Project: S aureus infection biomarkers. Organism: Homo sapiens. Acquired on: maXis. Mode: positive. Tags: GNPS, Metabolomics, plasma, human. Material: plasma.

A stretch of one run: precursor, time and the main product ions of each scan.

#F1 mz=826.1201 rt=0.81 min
peak_mz = 146.058 188.070 189.072 205.096 540.003 622.030 623.029 624.038
Rel. Int. = 0.03 0.45 0.06 0.11 0.02 1.00 0.18 0.02

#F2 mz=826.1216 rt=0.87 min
peak_mz = 188.070 189.072 205.097 540.012 622.028 623.032
Rel. Int. = 0.44 0.04 0.08 0.02 1.00 0.11

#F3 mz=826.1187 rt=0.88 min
peak_mz = 146.060 188.069 189.075 205.097 621.935 622.030 623.034
Rel. Int. = 0.03 0.48 0.02 0.10 0.04 1.00 0.17

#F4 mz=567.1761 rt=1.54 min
peak_mz = 142.018 188.035 210.042 259.073 260.062 261.067 277.084 278.087 287.094 295.101 303.069 309.086 344.133 523.189
Rel. Int. = 0.06 0.05 0.11 0.37 0.12 0.07 1.00 0.27 0.07 0.07 0.20 0.06 0.12 0.04

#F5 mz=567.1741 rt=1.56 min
peak_mz = 97.989 206.052 210.047 227.069 259.073 260.080 277.085 278.083 295.100 300.105 303.068 344.124 395.129 523.187
Rel. Int. = 0.04 0.04 0.06 0.07 0.33 0.08 1.00 0.14 0.06 0.05 0.09 0.05 0.04 0.06

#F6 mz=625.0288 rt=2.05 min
peak_mz = 331.950 393.971 413.977 415.975 455.986 475.996 477.990 540.006 541.011 558.016 622.029 623.031
Rel. Int. = 0.02 0.04 0.03 0.03 0.03 0.04 0.06 0.15 0.04 0.05 1.00 0.33

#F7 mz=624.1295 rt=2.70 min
peak_mz = 271.060 331.952 393.969 413.974 415.970 455.987 475.992 477.989 540.006 541.010 558.016 622.029
Rel. Int. = 0.07 0.02 0.03 0.02 0.02 0.03 0.03 0.05 0.13 0.02 0.05 1.00

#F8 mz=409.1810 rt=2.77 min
peak_mz = 86.095 207.048 337.207 349.182 350.190 351.197 407.189 409.183
Rel. Int. = 0.05 0.08 0.06 0.41 0.09 0.06 1.00 0.09

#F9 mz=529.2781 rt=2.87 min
peak_mz = 129.105 173.092 200.111 209.091 271.059 272.065 300.994 326.163 351.017 377.217 396.199 399.965
Rel. Int. = 0.10 0.05 0.04 0.04 1.00 0.26 0.04 0.04 0.33 0.04 0.05 0.04

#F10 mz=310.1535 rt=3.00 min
peak_mz = 96.066 100.990 144.078 158.096 167.073 182.098 183.103 186.091 187.095 199.099 200.108 201.108 228.098 310.156
Rel. Int. = 0.03 0.03 0.12 0.03 0.04 0.05 0.06 1.00 0.10 0.11 0.14 0.07 0.08 0.32

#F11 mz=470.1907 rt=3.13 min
peak_mz = 120.081 123.058 170.097 171.101 184.113 185.112 212.107 294.160 295.162 470.196
Rel. Int. = 0.03 0.02 0.21 0.04 0.17 0.04 0.21 1.00 0.14 0.11

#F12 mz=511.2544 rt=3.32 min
peak_mz = 222.077 339.492 511.258
Rel. Int. = 0.04 0.05 1.00

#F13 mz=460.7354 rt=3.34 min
peak_mz = 112.087 120.079 157.107 171.078 195.111 209.142 237.133 254.163 263.137 268.130 377.179 387.206 396.236 424.232
Rel. Int. = 0.27 0.30 0.28 0.23 0.24 0.15 0.33 0.16 1.00 0.20 0.19 0.15 0.18 0.38

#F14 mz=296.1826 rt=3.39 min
peak_mz = 143.088 167.073 168.079 169.087 170.096 171.098 172.105 182.095 184.111 185.113 186.117 212.106 213.114 294.160
Rel. Int. = 0.02 0.03 0.06 0.06 1.00 0.16 0.02 0.08 0.93 0.17 0.03 0.23 0.04 0.15

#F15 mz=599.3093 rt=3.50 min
peak_mz = 143.121 164.127 195.078 213.079 227.099 255.090 262.970 377.128 599.306
Rel. Int. = 0.05 0.03 0.03 0.03 0.04 0.05 0.03 0.04 1.00

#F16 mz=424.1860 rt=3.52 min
peak_mz = 86.096 149.010 166.982 179.067 179.098 180.102 181.101 206.882 220.090 262.831 269.118 303.171 354.224
Rel. Int. = 0.06 0.09 0.05 0.06 0.06 1.00 0.14 0.05 0.07 0.05 0.05 0.12 0.05

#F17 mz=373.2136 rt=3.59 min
peak_mz = 89.053 89.063 133.085 155.073 177.112 204.974 228.960 243.938 247.937 261.129 270.922 287.151 315.182 316.171
Rel. Int. = 0.33 0.49 1.00 0.26 0.40 0.19 0.21 0.41 0.20 0.51 0.23 0.29 0.32 0.30

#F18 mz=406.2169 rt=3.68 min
peak_mz = 133.087 159.094 177.111 206.119 207.053 212.108 214.114 251.075 287.157 365.165
Rel. Int. = 0.78 0.46 0.41 1.00 0.47 0.48 0.42 0.75 0.44 0.42

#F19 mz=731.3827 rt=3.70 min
peak_mz = 106.050 110.075 129.100 137.117 147.047 148.050 159.087 165.054 279.164 350.155 501.679 622.021 713.384 731.381
Rel. Int. = 0.02 0.02 0.02 0.02 0.02 0.03 0.02 0.02 0.02 0.02 0.02 0.03 0.02 1.00

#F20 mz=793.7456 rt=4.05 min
peak_mz = 169.132 183.148 185.055 185.090 197.128 211.142 213.085 228.167 284.123 339.201 443.142 514.175 763.926 764.424
Rel. Int. = 0.10 0.32 0.11 0.15 0.10 0.27 1.00 0.11 0.46 0.43 0.12 0.25 0.24 0.22

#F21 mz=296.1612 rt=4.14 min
peak_mz = 110.059 124.075 125.082 136.075 164.068 180.098 211.121 212.126 225.138 270.136 271.142 283.143 285.159 286.161
Rel. Int. = 0.39 0.70 0.27 0.48 0.55 0.24 0.89 0.28 0.48 0.41 0.42 0.23 1.00 0.28

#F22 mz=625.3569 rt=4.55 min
peak_mz = 377.279 393.968 395.293 396.297 413.305 431.315 432.318 475.992 477.990 540.004 541.010 558.017 622.029 623.032
Rel. Int. = 0.03 0.04 0.18 0.05 0.05 0.11 0.04 0.03 0.06 0.15 0.03 0.04 1.00 0.30

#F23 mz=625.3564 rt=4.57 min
peak_mz = 331.954 393.972 395.292 413.976 415.971 431.314 455.986 475.993 477.990 540.006 541.012 558.016 622.028 623.031
Rel. Int. = 0.03 0.03 0.04 0.03 0.02 0.03 0.03 0.04 0.05 0.14 0.04 0.04 1.00 0.30

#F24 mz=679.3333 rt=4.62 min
peak_mz = 166.084 192.101 193.104 204.101 264.085 266.101 301.154 317.185 343.164 357.179 389.170 429.165 492.246 554.249
Rel. Int. = 0.10 1.00 0.10 0.11 0.17 0.08 0.18 0.16 0.17 0.09 0.14 0.13 0.09 0.10

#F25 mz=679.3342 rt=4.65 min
peak_mz = 192.101 193.106 220.096 264.086 266.101 301.155 317.185 343.164 357.183 367.162 389.171 429.163 492.247 554.247
Rel. Int. = 1.00 0.09 0.10 0.24 0.10 0.20 0.13 0.17 0.10 0.08 0.14 0.17 0.12 0.12

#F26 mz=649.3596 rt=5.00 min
peak_mz = 192.101 206.116 216.100 218.117 234.112 235.114 236.127 299.134 343.174 344.172 359.198 381.176 399.192 475.346
Rel. Int. = 0.16 0.03 0.04 0.05 1.00 0.14 0.09 0.04 0.06 0.03 0.13 0.07 0.05 0.04

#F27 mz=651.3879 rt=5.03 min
peak_mz = 192.105 216.102 218.119 234.111 235.117 236.125 246.985 343.160 359.195 399.192 475.341 508.279 524.269 651.392
Rel. Int. = 0.24 0.10 0.19 1.00 0.22 0.17 0.08 0.13 0.16 0.10 0.12 0.07 0.08 0.67

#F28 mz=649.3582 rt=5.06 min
peak_mz = 166.083 192.102 216.099 218.118 234.111 235.115 236.128 238.108 299.133 343.164 359.195 360.204 381.181 399.192
Rel. Int. = 0.04 0.14 0.03 0.05 1.00 0.15 0.09 0.05 0.03 0.07 0.19 0.03 0.05 0.04

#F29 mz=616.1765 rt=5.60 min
peak_mz = 498.152 543.147 555.171 556.175 557.064 557.161 558.170 559.168 614.183 616.176
Rel. Int. = 0.04 0.01 0.03 0.02 0.01 0.52 0.16 0.04 0.05 1.00

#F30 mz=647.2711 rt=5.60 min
peak_mz = 190.086 205.098 255.112 284.115 286.130 299.138 300.140 301.118 313.154 327.134 413.171 441.163 443.183 647.270
Rel. Int. = 0.08 0.06 0.11 0.04 0.04 1.00 0.22 0.10 0.05 0.10 0.04 0.12 0.09 0.15

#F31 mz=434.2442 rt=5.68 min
peak_mz = 119.085 130.063 131.067 135.079 180.101 181.105 194.116 195.122 249.137 277.129 309.159 310.164 311.157 317.184
Rel. Int. = 0.05 0.21 0.03 0.03 0.37 0.04 0.14 0.02 0.04 0.09 1.00 0.25 0.03 0.02

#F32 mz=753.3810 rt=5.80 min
peak_mz = 339.177 340.171 437.192 438.196 439.199
Rel. Int. = 0.13 0.02 1.00 0.31 0.06

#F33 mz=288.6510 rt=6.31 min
peak_mz = 124.996 172.951 184.072 188.925 190.961 196.929 214.941 232.952 237.991 240.104 252.953 256.004 270.962 274.012
Rel. Int. = 0.20 0.17 0.73 0.18 0.15 0.31 0.99 0.23 0.32 0.21 0.17 1.00 0.23 0.20

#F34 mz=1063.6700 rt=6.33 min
peak_mz = 104.106 184.073 483.247 502.329 520.339 521.343 522.344 526.327 542.321 543.325 544.338 545.343 546.345 1063.671
Rel. Int. = 0.30 0.48 0.14 0.06 1.00 0.27 0.04 0.05 0.30 0.10 0.94 0.26 0.05 0.16

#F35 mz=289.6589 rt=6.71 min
peak_mz = 104.105 125.000 181.023 184.069 188.922 214.939 231.927 237.992 240.096 252.950 256.002 270.961 272.991 274.023
Rel. Int. = 0.30 0.24 0.22 0.41 0.31 1.00 0.17 0.32 0.25 0.22 0.91 0.14 0.22 0.14

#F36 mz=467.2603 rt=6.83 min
peak_mz = 135.112 145.096 151.078 171.111 184.075 225.043 292.299 310.322 371.288 394.185 411.204 429.305 465.254 467.260
Rel. Int. = 0.03 0.03 0.03 0.03 0.06 0.04 0.10 0.04 0.03 0.02 0.07 0.02 0.10 1.00

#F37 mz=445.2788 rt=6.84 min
peak_mz = 123.075 141.053 149.059 151.070 167.068 169.049 169.084 193.049 195.064 197.079 221.044 223.061 239.059 241.070
Rel. Int. = 0.16 0.15 0.36 0.24 0.49 0.31 0.16 0.26 1.00 0.18 0.22 0.50 0.16 0.26

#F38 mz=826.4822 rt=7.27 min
peak_mz = 104.110 145.064 147.046 165.061 177.114 184.074 189.092 191.073 235.096 239.093 240.093 265.105 309.133 826.481
Rel. Int. = 0.12 0.09 1.00 0.08 0.13 0.69 0.12 0.39 0.26 0.42 0.09 0.08 0.08 0.11

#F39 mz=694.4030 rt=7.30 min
peak_mz = 109.076 121.030 133.081 145.066 147.046 184.069 189.090 190.094 191.074 221.081 235.100 239.094 240.094 497.272
Rel. Int. = 0.05 0.05 0.11 0.14 1.00 0.11 0.13 0.08 0.32 0.08 0.10 0.24 0.11 0.06

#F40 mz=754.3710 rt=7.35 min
peak_mz = 89.063 125.003 133.084 147.046 177.113 184.072 189.094 191.076 281.055 299.060 300.059 301.061 361.275
Rel. Int. = 0.02 0.03 0.08 0.08 0.02 1.00 0.04 0.03 0.11 0.72 0.20 0.11 0.02

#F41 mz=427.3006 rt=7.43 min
peak_mz = 165.091 180.952 184.075 216.977 240.019 262.256 263.264 263.885 427.304
Rel. Int. = 0.09 0.05 0.14 0.11 0.06 0.06 0.06 0.05 1.00

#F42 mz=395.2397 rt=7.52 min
peak_mz = 125.000 143.057 155.005 169.017 169.051 174.990 184.072 189.007 264.269 303.184 317.175 321.173 339.169 395.240
Rel. Int. = 0.06 0.03 0.04 0.03 0.03 0.03 0.23 0.05 0.05 0.10 0.05 0.03 0.05 1.00

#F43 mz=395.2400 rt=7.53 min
peak_mz = 74.941 121.097 155.005 184.070 189.001 229.038 262.251 265.274 303.186 339.185 340.187 395.239
Rel. Int. = 0.01 0.03 0.02 0.10 0.02 0.02 0.03 0.02 0.16 0.03 0.01 1.00

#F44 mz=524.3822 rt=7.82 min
peak_mz = 104.107 160.057 181.112 184.075 185.079 189.007 205.153 313.276 341.307 343.192 521.318 522.367
Rel. Int. = 0.16 0.05 0.05 1.00 0.14 0.07 0.05 0.07 0.07 0.07 0.05 0.05

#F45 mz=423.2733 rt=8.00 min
peak_mz = 134.107 163.014 174.997 181.026 184.071 185.005 199.028 214.145 264.268 336.177 343.191 357.230 367.210 423.277
Rel. Int. = 0.04 0.18 0.05 0.04 0.25 0.04 0.04 0.06 0.05 0.04 0.07 0.05 0.05 1.00

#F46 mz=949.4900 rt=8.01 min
peak_mz = 133.085 147.049 184.073 189.091 228.048 235.096 492.156 949.488
Rel. Int. = 0.10 0.09 0.09 0.08 0.10 0.06 0.05 1.00

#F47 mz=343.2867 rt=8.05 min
peak_mz = 119.035 125.000 184.074 186.080 203.015 264.239 264.267 341.273
Rel. Int. = 0.05 0.18 1.00 0.07 0.04 0.07 0.46 0.04

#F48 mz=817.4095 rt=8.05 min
peak_mz = 184.074 185.076 186.079 817.409
Rel. Int. = 1.00 0.10 0.03 0.17

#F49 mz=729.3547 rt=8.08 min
peak_mz = 103.076 124.995 133.085 146.981 147.048 177.116 184.073 185.078 191.075 226.049 249.167 543.494 667.496 729.356
Rel. Int. = 0.02 0.03 0.04 0.03 0.06 0.03 1.00 0.03 0.03 0.02 0.02 0.03 0.03 0.99

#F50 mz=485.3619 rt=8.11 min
peak_mz = 184.075 274.995 485.364
Rel. Int. = 0.16 0.05 1.00

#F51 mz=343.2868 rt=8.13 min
peak_mz = 86.095 108.079 125.000 184.073 185.070 264.268 265.272
Rel. Int. = 0.06 0.03 0.31 1.00 0.07 0.39 0.15

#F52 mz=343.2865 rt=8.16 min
peak_mz = 82.067 98.986 124.998 184.072 185.078 256.265 264.269 265.277 266.276
Rel. Int. = 0.04 0.07 0.24 1.00 0.05 0.04 0.63 0.14 0.05

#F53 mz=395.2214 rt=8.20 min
peak_mz = 116.975 145.016 148.961 173.011 174.991 176.986 177.006 181.053 184.074 185.016 189.005 191.004 199.025 203.019
Rel. Int. = 0.26 0.24 0.29 0.38 0.86 0.39 0.39 0.23 0.31 0.22 1.00 0.30 0.21 0.39

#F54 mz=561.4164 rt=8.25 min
peak_mz = 101.061 161.134 181.046 184.047 184.074 221.140 339.283 357.154 359.183 363.248 507.356 559.422 561.414
Rel. Int. = 0.06 0.05 0.06 0.07 0.25 0.05 0.05 0.06 0.05 0.05 0.06 0.07 1.00

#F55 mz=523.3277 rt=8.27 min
peak_mz = 101.061 104.105 111.040 119.084 179.140 184.072 185.075 263.243 264.272 295.113 467.268 468.262 521.312 523.326
Rel. Int. = 0.01 0.01 0.01 0.01 0.01 0.14 0.01 0.01 0.01 0.01 0.05 0.02 0.03 1.00

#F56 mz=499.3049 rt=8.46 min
peak_mz = 135.122 140.053 149.065 167.069 169.088 184.074 195.065 221.042 235.200 262.249 443.236 443.271 497.290 499.305
Rel. Int. = 0.03 0.04 0.03 0.03 0.03 0.13 0.05 0.04 0.02 0.04 0.03 0.03 0.07 1.00

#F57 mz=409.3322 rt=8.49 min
peak_mz = 124.999 151.075 163.074 165.090 177.092 179.103 184.073 185.078 189.003 191.110 205.124 233.157 264.269 265.271
Rel. Int. = 0.27 0.32 0.32 0.19 0.22 0.12 1.00 0.12 0.11 0.18 0.13 0.11 0.49 0.13

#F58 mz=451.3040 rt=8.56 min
peak_mz = 97.103 142.028 164.082 184.070 187.034 187.148 317.295 339.179 340.182 396.246 403.272 449.299 449.332 451.303
Rel. Int. = 0.03 0.03 0.03 0.05 0.05 0.03 0.03 0.15 0.04 0.03 0.03 0.05 0.03 1.00

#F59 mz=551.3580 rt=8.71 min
peak_mz = 155.010 165.090 493.282 495.296 549.283 549.346 551.357
Rel. Int. = 0.04 0.10 0.04 0.06 0.04 0.19 1.00

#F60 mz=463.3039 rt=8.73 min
peak_mz = 133.102 155.073 165.097 167.054 351.176 377.193 407.236 408.236 463.307
Rel. Int. = 0.05 0.06 0.06 0.05 0.22 0.06 0.07 0.06 1.00

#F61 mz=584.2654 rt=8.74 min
peak_mz = 227.118 269.105 271.114 286.131 287.133 299.139 300.143 584.259
Rel. Int. = 0.03 0.05 0.02 0.14 0.05 1.00 0.16 0.02

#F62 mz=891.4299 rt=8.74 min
peak_mz = 89.056 133.085 147.050 161.121 166.102 184.075 284.001 299.065 303.996 305.984 341.310 361.020 627.532 891.428
Rel. Int. = 0.04 0.04 0.24 0.05 0.05 0.25 0.11 0.06 0.05 0.10 0.08 0.05 0.06 1.00

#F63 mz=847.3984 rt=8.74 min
peak_mz = 133.087 147.046 147.092 148.054 149.048 184.074 185.077 186.080 189.096 191.072 299.065 502.325 844.633 847.401
Rel. Int. = 0.02 0.07 0.02 0.03 0.02 0.63 0.05 0.01 0.03 0.03 0.02 0.01 0.02 1.00

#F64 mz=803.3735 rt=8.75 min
peak_mz = 125.002 147.047 184.073 185.076 191.075 283.999 803.377
Rel. Int. = 0.02 0.03 1.00 0.08 0.03 0.06 0.53

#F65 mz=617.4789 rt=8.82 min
peak_mz = 138.054 145.069 186.072 252.269 254.035 264.267 265.270 339.251 393.966 475.996 477.993 540.012 615.462 617.479
Rel. Int. = 0.08 0.11 0.16 0.13 0.07 0.44 0.18 0.10 0.12 0.07 0.07 0.21 0.16 1.00

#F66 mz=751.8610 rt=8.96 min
peak_mz = 124.997 145.061 147.046 184.073 185.075 186.072 189.101 225.045 360.260 361.276 362.275 387.295 611.534 745.373
Rel. Int. = 0.07 0.06 0.18 1.00 0.08 0.08 0.08 0.07 0.07 0.10 0.12 0.14 0.09 0.06

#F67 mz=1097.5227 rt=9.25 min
peak_mz = 145.068 147.046 184.081 191.077 299.059 624.526 1097.519
Rel. Int. = 0.07 0.10 0.10 0.14 0.07 0.05 1.00

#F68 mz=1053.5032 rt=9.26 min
peak_mz = 121.031 147.047 148.048 177.116 191.075 265.090 305.987 323.152 405.909 569.325 882.510 883.468 1050.542 1053.498
Rel. Int. = 0.02 0.10 0.06 0.02 0.04 0.02 0.03 0.02 0.03 0.03 0.03 0.02 0.03 1.00

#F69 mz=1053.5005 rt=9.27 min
peak_mz = 115.078 145.066 147.021 147.047 189.096 191.070 235.103 283.024 299.073 305.981 331.181 1053.502
Rel. Int. = 0.04 0.06 0.05 0.11 0.06 0.11 0.04 0.04 0.05 0.04 0.04 1.00

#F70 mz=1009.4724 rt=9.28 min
peak_mz = 145.068 147.047 168.058 177.106 184.072 191.072 195.050 206.054 235.103 239.094 389.914 405.910 657.373 1009.470
Rel. Int. = 0.03 0.10 0.02 0.02 0.03 0.13 0.02 0.07 0.03 0.04 0.03 0.05 0.02 1.00

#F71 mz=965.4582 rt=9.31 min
peak_mz = 89.062 133.087 145.062 147.046 148.048 166.091 177.116 189.095 191.073 192.076 221.140 235.102 324.099 965.447
Rel. Int. = 0.06 0.06 0.09 0.20 0.09 0.05 0.04 0.09 0.15 0.06 0.05 0.08 0.04 1.00

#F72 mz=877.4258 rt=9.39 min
peak_mz = 133.083 145.069 147.048 148.050 177.110 184.073 185.077 189.094 191.074 225.042 267.997 284.000 305.981 613.350
Rel. Int. = 0.06 0.08 0.31 0.06 0.11 1.00 0.05 0.07 0.10 0.06 0.06 0.07 0.06 0.05

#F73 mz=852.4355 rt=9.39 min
peak_mz = 133.085 144.076 145.067 147.049 177.114 184.074 185.075 189.095 191.074 221.140 235.098 299.062 305.974 355.070
Rel. Int. = 0.11 0.10 0.14 0.57 0.11 1.00 0.09 0.13 0.25 0.09 0.11 0.10 0.09 0.08

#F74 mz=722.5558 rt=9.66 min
peak_mz = 86.101 125.000 145.098 175.148 184.074 185.078 186.076 189.093 337.276 542.500 719.465 720.456 720.498 722.556
Rel. Int. = 0.02 0.02 0.01 0.01 0.45 0.02 0.02 0.02 0.02 0.02 0.07 0.03 0.03 1.00

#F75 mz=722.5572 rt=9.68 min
peak_mz = 86.095 184.073 185.078 264.260 307.240 326.970 361.277 540.510 542.497 719.478 720.477 722.555
Rel. Int. = 0.04 1.00 0.14 0.04 0.03 0.03 0.03 0.03 0.06 0.11 0.15 0.93

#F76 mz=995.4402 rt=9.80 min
peak_mz = 147.049 177.110 195.056 207.038 233.119 236.107 339.124 349.176 995.435
Rel. Int. = 0.25 0.07 0.05 0.06 0.07 0.06 0.05 0.05 1.00

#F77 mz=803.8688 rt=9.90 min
peak_mz = 145.069 146.989 147.047 149.043 184.073 185.072 191.077 193.165 195.054 239.086 299.058 341.028 622.490 803.864
Rel. Int. = 0.04 0.04 0.36 0.07 1.00 0.07 0.04 0.04 0.06 0.06 0.08 0.05 0.04 0.22

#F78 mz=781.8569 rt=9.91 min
peak_mz = 145.063 146.981 147.048 184.073 185.075 189.097 191.072 239.097 355.065 577.507 599.501 723.489 779.545 781.854
Rel. Int. = 0.03 0.12 0.05 1.00 0.05 0.05 0.03 0.03 0.03 0.04 0.09 0.06 0.03 0.13

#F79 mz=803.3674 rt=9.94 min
peak_mz = 145.067 147.048 165.064 172.086 184.074 185.081 189.091 190.097 191.070 195.053 299.060 300.064 800.581 803.367
Rel. Int. = 0.06 0.31 0.05 0.05 1.00 0.16 0.07 0.05 0.10 0.05 0.17 0.06 0.06 0.28

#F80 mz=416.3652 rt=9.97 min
peak_mz = 107.050 108.058 123.081 150.066 151.076 152.080 163.111 164.080 165.082 177.087 178.094 191.106 192.110 416.364
Rel. Int. = 0.08 0.03 0.03 0.22 1.00 0.17 0.06 0.03 0.03 0.04 0.03 0.23 0.08 0.11

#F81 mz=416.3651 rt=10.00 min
peak_mz = 122.071 150.069 151.075 152.078 163.075 177.089 191.104 192.088 206.124 283.112
Rel. Int. = 0.12 0.17 1.00 0.15 0.05 0.19 0.42 0.05 0.06 0.06

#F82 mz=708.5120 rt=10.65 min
peak_mz = 439.209 495.267 496.270 551.251 551.330 552.336 553.334 607.394 608.394 609.402 639.494 640.501 663.454 664.453
Rel. Int. = 0.20 0.99 0.44 0.09 1.00 0.38 0.06 0.79 0.35 0.06 0.09 0.06 0.61 0.32

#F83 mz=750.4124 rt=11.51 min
peak_mz = 617.503 694.355 709.276 709.380 710.388 711.274 711.386 712.393
Rel. Int. = 0.06 0.05 0.06 1.00 0.78 0.06 0.69 0.13

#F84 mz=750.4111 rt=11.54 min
peak_mz = 693.332 709.234 709.273 709.380 710.277 710.385 711.381 712.381 750.403
Rel. Int. = 0.02 0.03 0.03 1.00 0.02 0.40 0.44 0.11 0.03

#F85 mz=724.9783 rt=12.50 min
peak_mz = 582.014 602.023 622.030 663.954 681.956 683.950 685.952 701.961 702.974 703.958 704.956 711.955 713.959 724.970
Rel. Int. = 0.17 0.11 0.05 0.05 0.17 0.30 0.10 1.00 0.18 0.47 0.06 0.17 0.10 0.08

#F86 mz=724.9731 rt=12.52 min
peak_mz = 582.003 602.016 637.946 681.947 683.949 684.950 685.942 701.958 702.963 703.955 704.963 711.952 713.954 724.974
Rel. Int. = 0.13 0.09 0.05 0.09 0.24 0.06 0.08 1.00 0.14 0.51 0.06 0.17 0.04 0.05

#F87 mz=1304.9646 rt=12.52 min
peak_mz = 602.022 622.022 681.949 683.946 685.947 701.957 702.962 703.873 703.955 704.965 711.956 712.948 713.957 1304.971
Rel. Int. = 0.02 0.03 0.02 0.18 0.05 1.00 0.14 0.02 0.47 0.06 0.08 0.02 0.04 0.11
